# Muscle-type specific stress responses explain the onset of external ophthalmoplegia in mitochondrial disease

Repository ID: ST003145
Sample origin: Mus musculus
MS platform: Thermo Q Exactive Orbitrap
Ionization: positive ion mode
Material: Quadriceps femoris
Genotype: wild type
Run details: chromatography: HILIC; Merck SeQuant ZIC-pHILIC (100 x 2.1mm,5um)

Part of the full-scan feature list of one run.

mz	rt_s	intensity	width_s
74.099	6	2.1e5	11
59.061	7	5.7e5	27
114.066	13	1.2e6	8
167.154	15	8.1e5	18
326.254	16	1.6e5	109
82.053	17	1.7e6	17
114.066	17	1.3e6	8
106.972	22	7.2e5	24
61.040	23	5.1e5	11
81.045	24	7.1e5	10
104.071	24	6.2e5	10
74.071	25	3.2e5	6
139.123	27	3.9e5	12
182.165	33	3.0e5	87
61.040	34	5.3e5	8
64.016	35	2.7e6	7
114.066	41	1.9e6	12
106.972	41	1.2e6	36
81.045	41	9.9e5	20
104.071	41	8.6e5	23
61.040	41	6.1e5	12
138.066	41	3.3e5	90
123.079	41	1.5e5	14
82.053	42	2.4e6	27
59.061	42	6.3e5	32
128.949	44	1.6e5	23
132.077	52	1.7e5	82
114.066	61	1.2e6	12
118.086	69	2.0e6	43
82.053	69	1.8e6	19
81.045	69	6.6e5	33
106.972	74	1.2e6	17
114.066	78	1.2e6	12
128.949	78	2.0e5	34
104.107	78	1.6e5	7
239.139	84	1.6e6	83
340.882	84	1.2e6	42
212.936	84	9.5e5	58
224.128	84	9.0e5	38
252.928	84	8.0e5	50
222.112	84	4.9e5	39
213.098	84	4.4e5	46
208.939	84	4.3e5	6
273.167	84	3.4e5	46
241.155	84	3.4e5	82
215.125	84	3.1e5	18
380.874	84	3.1e5	33
261.121	84	2.8e5	45
194.118	84	2.6e5	15
172.116	84	2.6e5	40
212.033	84	2.2e5	8
210.197	84	2.0e5	92
193.134	84	2.0e5	15
234.134	84	2.0e5	34
331.209	84	1.9e5	49
196.170	84	1.8e5	7
384.296	84	1.6e5	108
210.170	84	1.6e5	27
228.232	84	1.6e5	46
215.077	84	1.4e5	15
147.998	85	2.6e5	85
144.982	85	1.9e5	94
106.972	86	1.4e6	14
82.053	88	1.7e6	10
114.066	90	1.4e6	11
104.008	90	2.3e5	88
128.958	91	1.7e5	50
402.882	92	3.0e5	51
526.883	92	2.3e5	44
106.972	94	1.4e6	6
548.865	97	1.5e5	51
486.865	97	1.5e5	46
380.900	98	5.0e5	50
464.883	98	2.3e5	50
358.918	98	2.1e5	50
424.864	98	1.5e5	42
296.918	99	1.4e6	52
318.900	99	9.6e5	52
130.159	100	7.6e5	51
426.321	101	1.7e5	8
323.528	101	1.3e5	5
290.189	103	8.0e5	8
290.792	103	3.3e5	7
347.628	103	2.6e5	7
362.987	104	1.7e6	8
433.781	104	6.4e5	9
292.192	104	5.9e5	7
434.033	104	5.3e5	15
292.443	104	5.0e5	6
290.591	104	4.8e5	6
263.935	104	4.4e5	8
412.306	104	4.3e5	7
324.420	104	4.2e5	8
416.758	104	3.6e5	11
391.495	104	3.5e5	8
332.185	104	3.3e5	12
267.785	104	3.3e5	6
267.985	104	2.8e5	9
708.512	104	2.3e5	7
290.992	104	2.1e5	6
278.174	104	1.9e5	11
336.887	104	1.9e5	6
370.233	104	1.8e5	6
682.363	104	1.7e5	6
381.457	104	1.7e5	6
336.720	104	1.6e5	6
462.289	104	1.4e5	8
294.861	105	1.6e6	8
334.479	105	1.4e6	7
363.238	105	1.4e6	7
334.730	105	9.7e5	8
263.684	105	8.2e5	7
350.207	105	7.2e5	8
434.780	105	6.6e5	12
347.227	105	5.3e5	8
324.621	105	5.1e5	8
347.427	105	4.6e5	8
666.368	105	4.3e5	7
427.265	105	3.6e5	7
404.063	105	3.2e5	8
427.378	105	2.6e5	13
320.700	105	2.5e5	4
391.745	105	2.5e5	8
403.862	105	2.3e5	9
363.739	105	2.0e5	6
352.484	105	1.9e5	6
476.068	105	1.7e5	5
742.500	105	1.6e5	8
351.243	106	1.9e6	8
256.851	106	1.8e6	9
540.426	106	1.8e6	12
389.254	106	1.5e6	9
357.215	106	1.3e6	7
568.457	106	7.5e5	11
405.524	106	5.8e5	8
405.274	106	5.1e5	8
383.400	106	3.0e5	17
362.298	106	2.7e5	9
381.056	106	2.7e5	9
498.804	106	2.6e5	11
623.325	106	2.3e5	7
332.872	106	2.2e5	8
521.657	106	2.2e5	11
399.347	106	2.0e5	13
444.405	106	1.9e5	7
487.262	106	1.9e5	5
497.208	106	1.9e5	6
637.305	106	1.8e5	9
376.314	106	1.8e5	5
680.480	107	2.3e6	12
441.788	107	2.1e6	12
293.191	107	1.8e6	23
654.332	107	1.6e6	12
801.552	107	1.3e6	11
483.647	107	1.1e6	11
621.310	107	8.3e5	10
730.464	107	7.0e5	13
719.424	107	6.9e5	12
663.453	107	6.3e5	11
583.879	107	3.5e5	8
417.159	107	2.9e5	8
540.029	107	2.5e5	7
578.039	107	2.2e5	11
383.352	107	1.9e5	9
426.265	107	1.8e5	7
534.286	107	1.8e5	9
393.298	107	1.8e5	9
202.108	107	1.7e5	14
79.384	107	1.7e5	9
391.780	107	1.6e5	7
605.316	107	1.6e5	8
504.827	107	1.6e5	6
70.925	107	1.5e5	6
369.235	107	1.4e5	6
402.358	107	1.4e5	6
400.379	107	1.3e5	6
445.636	108	9.8e5	12
659.287	108	1.9e5	6
358.332	108	1.9e5	8
425.775	108	1.7e5	8
375.250	108	1.7e5	8
377.303	108	1.5e5	6
414.358	108	1.4e5	7
343.199	108	1.4e5	7
391.284	110	4.3e5	15
404.283	110	4.0e5	15
341.204	110	3.6e5	14
509.288	110	2.1e5	9
371.163	110	2.1e5	7
506.254	111	1.5e6	13
526.361	111	9.8e5	10
440.410	111	9.8e5	13
489.228	111	8.4e5	10
583.377	111	5.9e5	9
438.379	111	4.8e5	16
355.321	111	4.6e5	14
321.316	111	3.5e5	13
163.148	111	3.3e5	13
388.342	111	2.7e5	14
570.458	111	2.7e5	16
